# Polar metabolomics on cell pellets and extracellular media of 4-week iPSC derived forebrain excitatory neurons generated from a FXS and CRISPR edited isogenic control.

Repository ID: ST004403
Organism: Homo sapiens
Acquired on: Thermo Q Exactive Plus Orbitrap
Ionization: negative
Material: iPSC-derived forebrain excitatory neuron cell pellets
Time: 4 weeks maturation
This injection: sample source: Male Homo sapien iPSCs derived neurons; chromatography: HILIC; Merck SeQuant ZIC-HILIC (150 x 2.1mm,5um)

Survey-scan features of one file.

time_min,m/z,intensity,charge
3.46,207.052,2.4e5,-
3.46,156.041,2.2e5,-
3.46,83.032,2.1e5,-
3.46,214.092,2.1e5,-
3.46,233.104,2.0e5,-
3.46,109.998,2.0e5,-
3.46,209.067,1.8e5,-
3.46,174.086,1.8e5,-
3.51,72.008,2.5e5,-
3.54,227.105,5.5e5,-
3.54,256.095,2.6e5,-
3.54,269.080,2.5e5,-
3.54,219.052,2.1e5,-
3.54,188.065,1.9e5,-
3.58,171.102,2.0e5,-
3.63,89.013,1.3e6,-
3.63,115.029,7.2e5,-
3.63,168.066,5.9e5,-
3.63,148.014,2.1e5,-
3.63,169.097,1.9e5,-
3.66,119.043,4.3e5,-
3.66,214.092,2.3e5,-
3.66,283.132,2.0e5,-
3.66,195.052,1.8e5,-
3.66,261.111,1.7e5,-
3.68,85.028,5.9e5,-
3.68,162.959,3.0e5,-
3.68,228.932,1.7e5,-
3.70,133.991,3.0e5,-
3.73,121.028,1.0e6,-
3.73,99.055,3.4e5,-
3.75,162.054,1.9e5,-
3.77,76.003,1.3e6,-
3.77,100.998,1.1e6,-
3.77,115.014,9.3e5,-
3.77,109.003,6.2e5,-
3.77,84.019,4.0e5,-
3.77,85.003,3.8e5,-
3.77,167.057,3.2e5,-
3.77,72.992,2.9e5,-
3.77,137.058,2.4e5,-
3.77,101.982,2.3e5,-
3.80,228.089,1.2e6,-
3.80,151.050,1.2e6,-
3.80,110.043,9.6e5,-
3.80,162.030,8.0e5,-
3.80,242.105,7.2e5,-
3.80,97.003,7.1e5,-
3.80,224.094,6.5e5,-
3.80,227.105,6.4e5,-
3.80,223.074,5.6e5,-
3.80,172.070,5.5e5,-
3.80,240.090,4.9e5,1
3.80,267.100,4.8e5,-
3.80,266.116,4.3e5,-
3.80,92.013,4.2e5,-
3.80,126.019,3.9e5,-
3.80,227.068,3.8e5,-
3.80,129.045,3.6e5,-
3.80,199.081,3.6e5,-
3.80,238.085,3.5e5,-
3.80,189.089,3.5e5,-
3.80,199.098,3.5e5,-
3.80,259.095,3.3e5,-
3.80,120.032,3.3e5,-
3.80,145.059,3.1e5,-
3.80,226.085,3.1e5,-
3.80,240.100,3.0e5,-
3.80,217.109,3.0e5,-
3.80,106.016,3.0e5,-
3.80,208.062,2.9e5,-
3.80,242.068,2.8e5,-
3.80,131.009,2.8e5,-
3.80,231.089,2.8e5,-
3.80,156.031,2.8e5,-
3.80,112.003,2.7e5,-
3.80,229.073,2.7e5,-
3.80,224.058,2.6e5,-
3.80,211.082,2.6e5,-
3.80,280.096,2.6e5,-
3.80,238.073,2.5e5,-
3.80,154.025,2.5e5,-
3.80,165.030,2.3e5,-
3.80,280.132,2.3e5,-
3.80,224.104,2.3e5,-
3.80,106.004,2.2e5,-
3.80,236.094,2.2e5,-
3.80,235.074,2.2e5,-
3.80,263.105,2.2e5,-
3.80,254.116,2.2e5,-
3.80,126.066,2.1e5,-
3.80,169.061,2.1e5,-
3.80,228.052,2.0e5,-
3.80,147.043,2.0e5,-
3.80,133.015,2.0e5,-
3.80,229.121,1.9e5,-
3.80,297.111,1.9e5,-
3.80,148.087,1.8e5,-
3.80,257.116,4.5e5,-
3.80,265.121,2.3e5,-
